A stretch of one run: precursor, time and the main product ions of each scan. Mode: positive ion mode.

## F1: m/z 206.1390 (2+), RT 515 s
55.055; 44
78.843; 44
78.848; 40
86.060; 52
96.220; 42
98.061; 39
99.045; 127
118.066; 45
119.069; 106
125.096; 194
138.056; 38
147.064; 144
160.097; 41
171.101; 276
188.092; 215
189.074; 528
189.112; 999
206.138; 59

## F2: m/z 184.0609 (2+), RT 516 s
58.066; 10
65.039; 53
80.014; 14
80.050; 60
82.066; 32
86.355; 10
92.050; 73
108.045; 9
110.061; 63
112.040; 11
120.045; 50
138.055; 133
139.063; 13
140.035; 26
156.066; 79
166.050; 287
166.086; 66
184.061; 999

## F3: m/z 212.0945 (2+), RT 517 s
58.066; 46
59.050; 9
72.082; 36
80.050; 12
87.045; 47
88.076; 11
90.092; 27
108.045; 36
123.011; 30
126.055; 36
168.068; 11
194.081; 53
212.095; 999

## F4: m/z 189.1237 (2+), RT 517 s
55.055; 305
79.055; 92
83.069; 91
83.086; 132
91.055; 89
96.081; 99
97.102; 399
100.076; 172
101.071; 524
107.086; 103
125.096; 625
126.092; 147
129.074; 457
147.063; 118
153.103; 156
161.096; 197
171.115; 176
172.097; 999

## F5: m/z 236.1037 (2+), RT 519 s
58.066; 23
69.034; 26
86.097; 193
87.045; 18
87.100; 86
108.045; 29
134.048; 14
149.058; 45
150.066; 99
162.066; 39
176.046; 22
200.083; 18
218.092; 222
236.103; 999

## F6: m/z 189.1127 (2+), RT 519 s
55.055; 476
71.050; 105
79.055; 98
83.069; 118
83.086; 185
96.081; 164
97.102; 408
100.076; 171
101.071; 712
125.096; 750
126.091; 184
128.071; 141
129.075; 422
153.103; 155
161.096; 138
171.115; 216
172.097; 999
189.113; 431

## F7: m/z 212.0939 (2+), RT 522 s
58.066; 41
59.050; 7
72.082; 28
80.050; 17
87.045; 91
88.077; 7
90.092; 20
108.045; 68
123.011; 18
126.055; 67
168.069; 7
194.081; 105
212.094; 999

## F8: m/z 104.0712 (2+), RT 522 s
56.051; 45
57.034; 33
58.066; 999
61.012; 230
72.045; 36
77.825; 47
77.830; 48
77.835; 36
77.937; 39
85.024; 34
85.051; 39
85.177; 37
86.061; 145
87.045; 73
93.383; 43
93.389; 43
96.220; 40
104.071; 441

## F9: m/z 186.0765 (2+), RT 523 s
60.045; 40
69.034; 35
70.066; 38
80.050; 37
81.034; 50
84.045; 58
96.045; 217
97.029; 50
98.061; 101
109.029; 36
126.055; 271
127.039; 31
138.055; 999
144.066; 434
168.065; 201
168.101; 56
186.075; 297

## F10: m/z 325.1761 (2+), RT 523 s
55.055; 73
59.050; 16
72.082; 5
83.050; 10
83.061; 40
101.060; 22
107.061; 53
125.071; 65
225.123; 177
307.165; 10
325.176; 999

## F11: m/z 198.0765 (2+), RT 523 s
73.029; 33
80.050; 42
81.401; 11
82.065; 39
107.871; 17
108.045; 84
110.060; 44
112.050; 46
122.060; 14
124.039; 34
126.055; 17
134.457; 10
138.054; 39
152.017; 17
152.070; 32
152.082; 38
180.064; 259
198.075; 999

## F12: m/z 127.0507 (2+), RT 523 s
81.045; 999
127.050; 329

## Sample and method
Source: Homo sapiens
Acquired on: Thermo Q Exactive HF hybrid Orbitrap
This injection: material: feces; clinical group: peanut allergic; chromatography: HILIC; SeQuant ZIC-pHILIC (150 x 2.1 mm,5um); allergic infant: Allergic 8 yrs
Project: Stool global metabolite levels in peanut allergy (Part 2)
